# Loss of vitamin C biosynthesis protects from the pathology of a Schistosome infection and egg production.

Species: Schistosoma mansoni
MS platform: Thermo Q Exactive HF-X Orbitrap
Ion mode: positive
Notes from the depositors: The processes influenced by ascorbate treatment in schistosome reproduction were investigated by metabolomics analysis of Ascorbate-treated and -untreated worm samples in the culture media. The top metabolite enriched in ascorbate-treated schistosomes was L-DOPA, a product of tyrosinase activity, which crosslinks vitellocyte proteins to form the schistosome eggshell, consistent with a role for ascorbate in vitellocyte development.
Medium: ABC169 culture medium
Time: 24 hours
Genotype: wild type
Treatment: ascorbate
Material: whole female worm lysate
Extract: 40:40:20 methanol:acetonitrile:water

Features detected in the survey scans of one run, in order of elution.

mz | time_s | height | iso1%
422.035 | 543 | 5.2e4 | -
212.164 | 543 | 5.1e4 | -
451.166 | 544 | 2.2e5 | -
963.061 | 544 | 1.6e5 | -
362.129 | 544 | 1.3e5 | -
373.097 | 544 | 1.1e5 | -
496.141 | 544 | 9.7e4 | -
213.093 | 544 | 8.9e4 | -
253.008 | 545 | 1.8e5 | -
313.175 | 545 | 1.1e5 | -
118.110 | 545 | 8.2e4 | -
126.055 | 546 | 2.9e5 | -
212.152 | 546 | 2.4e5 | -
963.363 | 546 | 1.9e5 | -
397.144 | 546 | 1.6e5 | -
723.545 | 546 | 8.3e4 | -
141.065 | 546 | 6.6e4 | -
171.076 | 546 | 6.5e4 | -
152.071 | 546 | 5.8e4 | -
212.089 | 547 | 3.2e5 | -
160.060 | 547 | 2.6e5 | -
231.026 | 547 | 2.2e5 | -
77.821 | 547 | 5.0e4 | -
465.991 | 548 | 9.1e5 | 14
291.129 | 548 | 9.0e5 | 8
97.028 | 548 | 4.7e5 | -
877.046 | 548 | 3.4e5 | 32
487.973 | 548 | 2.5e5 | -
804.312 | 548 | 1.3e5 | -
893.020 | 548 | 1.3e5 | -
146.027 | 548 | 1.1e5 | -
899.028 | 548 | 1.1e5 | -
212.085 | 548 | 1.0e5 | -
309.165 | 548 | 1.0e5 | -
145.133 | 548 | 9.5e4 | -
206.077 | 548 | 9.0e4 | -
89.079 | 548 | 6.8e4 | -
203.006 | 548 | 6.1e4 | -
450.017 | 550 | 2.8e6 | 8
855.064 | 550 | 9.9e5 | 30
137.045 | 550 | 5.7e5 | -
491.031 | 550 | 5.0e5 | 25
192.032 | 550 | 4.6e5 | -
639.122 | 550 | 4.5e5 | 22
471.999 | 550 | 3.3e5 | -
107.007 | 550 | 1.8e5 | -
547.981 | 550 | 1.4e5 | -
227.158 | 550 | 1.4e5 | -
963.263 | 550 | 1.3e5 | -
510.025 | 550 | 1.2e5 | -
371.036 | 550 | 1.1e5 | -
567.968 | 550 | 1.0e5 | -
107.009 | 550 | 8.9e4 | -
168.068 | 550 | 8.6e4 | -
167.081 | 550 | 6.3e4 | -
663.451 | 550 | 4.8e4 | -
136.061 | 551 | 2.5e6 | -
349.053 | 551 | 6.9e5 | -
506.013 | 551 | 3.0e5 | 18
194.084 | 551 | 2.1e5 | -
246.206 | 551 | 1.9e5 | -
782.567 | 551 | 1.8e5 | 59
354.284 | 551 | 8.5e4 | -
811.602 | 551 | 8.4e4 | -
262.050 | 551 | 8.2e4 | -
388.127 | 551 | 6.7e4 | -
193.002 | 551 | 5.6e4 | -
156.071 | 551 | 5.6e4 | -
140.106 | 551 | 5.3e4 | -
180.086 | 551 | 5.2e4 | -
225.401 | 552 | 1.6e5 | -
134.117 | 552 | 1.6e5 | -
688.064 | 552 | 1.3e5 | -
179.048 | 552 | 9.8e4 | -
776.083 | 552 | 8.7e4 | -
732.027 | 552 | 8.2e4 | -
450.004 | 552 | 6.8e4 | -
155.081 | 552 | 6.1e4 | -
448.117 | 552 | 5.0e4 | -
109.028 | 553 | 1.8e6 | 4
270.148 | 553 | 1.9e5 | -
130.159 | 553 | 1.2e5 | -
804.183 | 553 | 1.2e5 | -
428.198 | 553 | 1.2e5 | -
427.869 | 553 | 1.1e5 | -
143.081 | 553 | 8.8e4 | -
81.033 | 554 | 1.5e5 | -
903.929 | 554 | 9.2e4 | -
133.060 | 554 | 7.8e4 | -
136.086 | 554 | 5.5e4 | -
710.045 | 555 | 1.4e5 | -
483.182 | 555 | 1.3e5 | -
190.050 | 555 | 7.4e4 | -
109.101 | 555 | 6.5e4 | -
262.139 | 556 | 3.1e5 | -
212.043 | 556 | 3.1e5 | -
290.145 | 556 | 2.8e5 | -
424.155 | 556 | 1.3e5 | -
430.088 | 556 | 1.1e5 | -
331.053 | 556 | 9.0e4 | -
87.044 | 556 | 7.4e4 | -
262.906 | 556 | 6.3e4 | -
304.161 | 558 | 3.1e5 | -
469.203 | 558 | 1.1e5 | 68
118.064 | 558 | 7.7e4 | -
352.116 | 558 | 6.3e4 | -
509.955 | 558 | 4.8e4 | -
243.026 | 559 | 1.2e6 | 6
278.880 | 559 | 6.6e4 | -
360.149 | 559 | 5.1e4 | -
70.066 | 560 | 1.3e5 | -
440.932 | 560 | 5.5e4 | -
123.030 | 560 | 5.3e4 | -
142.948 | 561 | 2.7e5 | -
313.028 | 561 | 2.1e5 | -
273.036 | 561 | 1.5e5 | -
156.112 | 561 | 1.3e5 | -
449.075 | 561 | 1.2e5 | -
276.155 | 561 | 1.2e5 | -
81.070 | 561 | 9.9e4 | -
329.003 | 561 | 8.2e4 | -
164.930 | 561 | 7.5e4 | -
230.247 | 561 | 7.2e4 | -
111.044 | 561 | 7.1e4 | -
804.577 | 561 | 6.4e4 | -
937.398 | 561 | 6.2e4 | -
335.010 | 561 | 6.2e4 | -
127.050 | 561 | 5.0e4 | -
174.895 | 561 | 4.8e4 | -
206.066 | 561 | 4.2e4 | -
219.005 | 562 | 7.0e5 | -
237.015 | 562 | 2.7e5 | -
156.079 | 562 | 2.4e5 | -
158.922 | 562 | 1.7e5 | -
156.073 | 562 | 1.4e5 | -
951.044 | 562 | 1.3e5 | -
405.198 | 562 | 1.2e5 | -
140.994 | 562 | 8.0e4 | -
343.038 | 562 | 6.3e4 | -
212.164 | 562 | 5.1e4 | -
419.187 | 563 | 9.7e4 | -
183.061 | 563 | 6.1e4 | -
427.094 | 564 | 7.2e5 | 16
303.046 | 564 | 1.6e5 | -
156.040 | 564 | 1.3e5 | -
157.073 | 564 | 1.2e5 | -
445.166 | 564 | 1.2e5 | -
353.205 | 564 | 1.0e5 | -
190.107 | 564 | 7.0e4 | -
200.128 | 564 | 6.8e4 | -
185.092 | 564 | 6.7e4 | -
158.154 | 564 | 6.4e4 | -
948.475 | 564 | 6.0e4 | -
492.007 | 564 | 4.1e4 | -
110.050 | 564 | 4.1e4 | -
182.081 | 566 | 1.1e5 | -
78.956 | 566 | 9.3e4 | -
380.110 | 566 | 4.8e4 | -
104.070 | 567 | 2.5e6 | -
234.076 | 567 | 1.2e6 | -
250.050 | 567 | 7.9e5 | 8
370.073 | 567 | 4.8e5 | -
125.071 | 567 | 3.4e5 | -
602.238 | 567 | 1.4e5 | -
616.253 | 567 | 1.2e5 | -
166.049 | 567 | 1.2e5 | -
380.196 | 567 | 1.1e5 | -
189.073 | 567 | 1.0e5 | -
1005.972 | 567 | 9.0e4 | -
148.096 | 567 | 8.5e4 | -
377.165 | 567 | 8.3e4 | -
391.282 | 567 | 8.2e4 | -
164.091 | 567 | 7.6e4 | -
400.146 | 567 | 5.5e4 | -
159.076 | 567 | 5.3e4 | -
284.221 | 567 | 5.0e4 | -
372.068 | 567 | 4.4e4 | -
88.076 | 568 | 2.0e6 | -
374.155 | 568 | 2.0e5 | -
226.180 | 568 | 1.9e5 | -
93.045 | 568 | 1.8e5 | -
376.170 | 568 | 9.1e4 | -
154.044 | 568 | 7.0e4 | -
150.026 | 568 | 6.6e4 | -
156.080 | 569 | 2.6e5 | -
118.065 | 569 | 7.1e4 | -
94.929 | 569 | 5.5e4 | -
178.992 | 570 | 1.0e5 | -
180.903 | 570 | 8.2e4 | -
950.710 | 570 | 6.6e4 | -
319.071 | 570 | 5.9e4 | -
156.090 | 570 | 4.5e4 | -
330.072 | 571 | 2.0e5 | -
156.080 | 571 | 2.0e5 | -
156.081 | 571 | 1.9e5 | -
304.078 | 571 | 1.0e5 | -
723.344 | 571 | 7.4e4 | -
362.166 | 571 | 5.2e4 | -
172.096 | 571 | 4.6e4 | -
395.122 | 571 | 3.9e4 | -
144.927 | 573 | 1.0e5 | -
111.091 | 573 | 9.3e4 | -
87.044 | 573 | 8.4e4 | -
322.077 | 573 | 7.7e4 | -
89.079 | 573 | 7.7e4 | -
194.966 | 573 | 6.7e4 | -
160.901 | 573 | 6.1e4 | -
170.096 | 573 | 4.9e4 | -
292.636 | 574 | 1.4e5 | -
156.041 | 574 | 1.0e5 | -
128.081 | 574 | 6.9e4 | -
94.045 | 574 | 6.6e4 | -
136.087 | 574 | 5.9e4 | -
142.086 | 574 | 4.1e4 | -
406.011 | 575 | 1.3e5 | -
117.102 | 575 | 8.7e4 | -
118.065 | 575 | 7.0e4 | -
148.039 | 575 | 6.1e4 | -
190.049 | 575 | 4.1e4 | -
386.046 | 576 | 3.9e5 | -
426.990 | 576 | 2.0e5 | -
212.089 | 576 | 1.4e5 | -
201.983 | 576 | 1.4e5 | -
156.113 | 576 | 1.2e5 | -
346.046 | 576 | 9.6e4 | -
408.028 | 576 | 8.8e4 | -
362.155 | 576 | 7.5e4 | -
585.267 | 576 | 7.4e4 | -
442.964 | 576 | 6.7e4 | -
347.334 | 576 | 4.3e4 | -
305.000 | 577 | 3.3e5 | -
320.974 | 577 | 2.5e5 | -
402.020 | 577 | 1.7e5 | -
360.995 | 577 | 8.5e4 | -
611.024 | 577 | 7.7e4 | -
104.070 | 578 | 2.5e6 | -
152.056 | 578 | 8.8e5 | -
298.992 | 578 | 3.4e5 | -
97.028 | 578 | 2.5e5 | -
422.034 | 578 | 2.0e5 | -
156.080 | 578 | 1.6e5 | -
589.042 | 578 | 1.5e5 | -
123.084 | 578 | 1.2e5 | -
950.930 | 578 | 9.7e4 | -
158.165 | 578 | 8.9e4 | -
87.055 | 578 | 8.8e4 | -
87.092 | 578 | 7.8e4 | -
236.149 | 578 | 7.6e4 | -
72.081 | 578 | 7.6e4 | -
212.105 | 578 | 7.0e4 | -
122.106 | 578 | 5.7e4 | -
209.153 | 578 | 4.9e4 | -
269.107 | 578 | 4.4e4 | -
225.015 | 579 | 2.8e6 | 4
98.984 | 579 | 2.0e6 | -
283.018 | 579 | 1.8e6 | 5
405.008 | 579 | 1.5e6 | -
278.063 | 579 | 1.2e6 | 4
207.005 | 579 | 1.1e6 | -
538.125 | 579 | 1.1e6 | 23
109.028 | 579 | 4.9e5 | -
140.010 | 579 | 3.3e5 | -
584.086 | 579 | 3.0e5 | -
85.028 | 579 | 2.1e5 | -
521.065 | 579 | 1.9e5 | -
584.263 | 579 | 1.9e5 | -
560.107 | 579 | 1.5e5 | -
543.047 | 579 | 9.4e4 | -
154.044 | 579 | 8.2e4 | -
665.036 | 579 | 7.9e4 | -
239.148 | 579 | 7.5e4 | -
331.053 | 579 | 5.5e4 | -
133.060 | 579 | 5.0e4 | -
88.076 | 581 | 2.0e6 | -
261.036 | 581 | 6.4e5 | -
158.153 | 581 | 6.1e4 | -
139.050 | 581 | 5.2e4 | -
760.581 | 581 | 4.8e4 | -
546.399 | 582 | 1.3e5 | -
118.065 | 582 | 1.1e5 | -
333.168 | 582 | 1.0e5 | -
284.221 | 582 | 8.3e4 | -
113.090 | 582 | 6.9e4 | -
768.029 | 582 | 5.8e4 | -
209.128 | 582 | 5.5e4 | -
790.000 | 583 | 2.0e5 | -
502.373 | 583 | 1.7e5 | -
113.107 | 583 | 1.3e5 | -
95.085 | 583 | 9.0e4 | -
185.092 | 583 | 8.3e4 | -
362.166 | 583 | 7.8e4 | -
129.102 | 583 | 7.4e4 | -
431.084 | 583 | 7.4e4 | -
344.227 | 583 | 5.2e4 | -
137.071 | 583 | 4.9e4 | -
171.112 | 584 | 1.5e6 | -
270.147 | 584 | 1.6e5 | -
213.094 | 584 | 1.4e5 | -
126.102 | 584 | 1.4e5 | -
118.062 | 584 | 1.4e5 | -
200.128 | 584 | 8.1e4 | -
87.044 | 584 | 7.5e4 | -
128.953 | 585 | 1.1e5 | -
356.057 | 585 | 9.5e4 | -
963.167 | 585 | 7.6e4 | -
235.080 | 585 | 7.1e4 | -
348.139 | 585 | 5.4e4 | -
225.402 | 586 | 1.6e5 | -
75.100 | 586 | 7.6e4 | -
159.076 | 587 | 5.7e4 | -
155.154 | 587 | 5.5e4 | -
165.051 | 589 | 2.5e6 | -
212.139 | 589 | 4.7e5 | -
277.102 | 589 | 3.0e5 | -
155.081 | 589 | 9.3e4 | -
239.139 | 589 | 7.0e4 | -
161.092 | 589 | 5.0e4 | -
248.009 | 590 | 5.4e5 | -
310.200 | 590 | 1.5e5 | -
208.169 | 590 | 1.4e5 | -
228.195 | 590 | 1.4e5 | -
567.969 | 590 | 1.1e5 | -
950.710 | 590 | 1.0e5 | -
272.017 | 590 | 1.0e5 | -
215.094 | 590 | 9.7e4 | -
547.956 | 590 | 9.6e4 | -
207.017 | 590 | 8.8e4 | -
212.113 | 590 | 8.7e4 | -
148.096 | 590 | 7.7e4 | -
225.042 | 590 | 6.6e4 | -
186.076 | 590 | 5.9e4 | -
140.107 | 590 | 5.7e4 | -
139.050 | 590 | 5.0e4 | -
551.966 | 591 | 2.7e5 | -
671.912 | 591 | 1.1e5 | -
114.073 | 591 | 1.0e5 | -
546.960 | 591 | 9.1e4 | -
649.929 | 591 | 7.1e4 | -
212.102 | 592 | 1.7e5 | -
124.024 | 592 | 1.2e5 | -
590.424 | 592 | 1.1e5 | -
105.074 | 592 | 5.8e4 | -
77.811 | 592 | 4.9e4 | -
213.098 | 593 | 2.1e6 | 8
206.077 | 593 | 3.3e5 | -
175.144 | 593 | 2.9e5 | -
383.217 | 593 | 1.9e5 | -
508.031 | 593 | 1.7e5 | -
182.031 | 593 | 1.7e5 | -
239.105 | 593 | 1.7e5 | -
320.108 | 593 | 1.4e5 | -
567.940 | 593 | 1.3e5 | -
611.975 | 593 | 1.0e5 | -
172.116 | 593 | 1.0e5 | -
77.822 | 593 | 5.8e4 | -
190.050 | 593 | 5.2e4 | -
572.996 | 594 | 5.9e5 | 21
91.054 | 594 | 3.9e5 | -
627.199 | 594 | 3.5e5 | 26
507.980 | 594 | 3.4e5 | -
212.037 | 594 | 2.3e5 | -
114.066 | 594 | 1.5e5 | -
589.909 | 594 | 1.3e5 | -
628.001 | 594 | 1.2e5 | -
248.058 | 594 | 1.2e5 | -
194.154 | 594 | 1.0e5 | -
594.681 | 594 | 1.0e5 | -
391.283 | 594 | 8.1e4 | -
143.081 | 594 | 8.0e4 | -
123.030 | 594 | 6.6e4 | -
481.105 | 594 | 6.3e4 | -
569.925 | 594 | 6.3e4 | -
423.181 | 594 | 6.0e4 | -
77.845 | 594 | 4.7e4 | -
545.958 | 596 | 7.9e5 | -
263.087 | 596 | 7.3e5 | 10
567.927 | 596 | 5.3e5 | -
199.039 | 596 | 3.2e5 | -
166.051 | 596 | 3.2e5 | -
212.090 | 596 | 3.1e5 | 25
546.997 | 596 | 3.0e5 | -
377.129 | 596 | 2.5e5 | -
553.951 | 596 | 2.1e5 | -
507.788 | 596 | 1.9e5 | -
94.045 | 596 | 1.2e5 | -
591.006 | 596 | 1.1e5 | -
212.105 | 596 | 1.0e5 | -
951.043 | 596 | 9.9e4 | -
529.745 | 596 | 7.6e4 | -
212.078 | 596 | 7.0e4 | -
228.232 | 596 | 6.9e4 | -
400.243 | 596 | 6.4e4 | -
150.026 | 596 | 5.9e4 | -
586.974 | 597 | 8.1e5 | 17
1036.967 | 597 | 7.8e5 | 33
1014.996 | 597 | 7.5e5 | 30
410.025 | 597 | 2.9e5 | -
545.948 | 597 | 2.1e5 | -
225.403 | 597 | 1.9e5 | -
126.999 | 597 | 1.7e5 | -
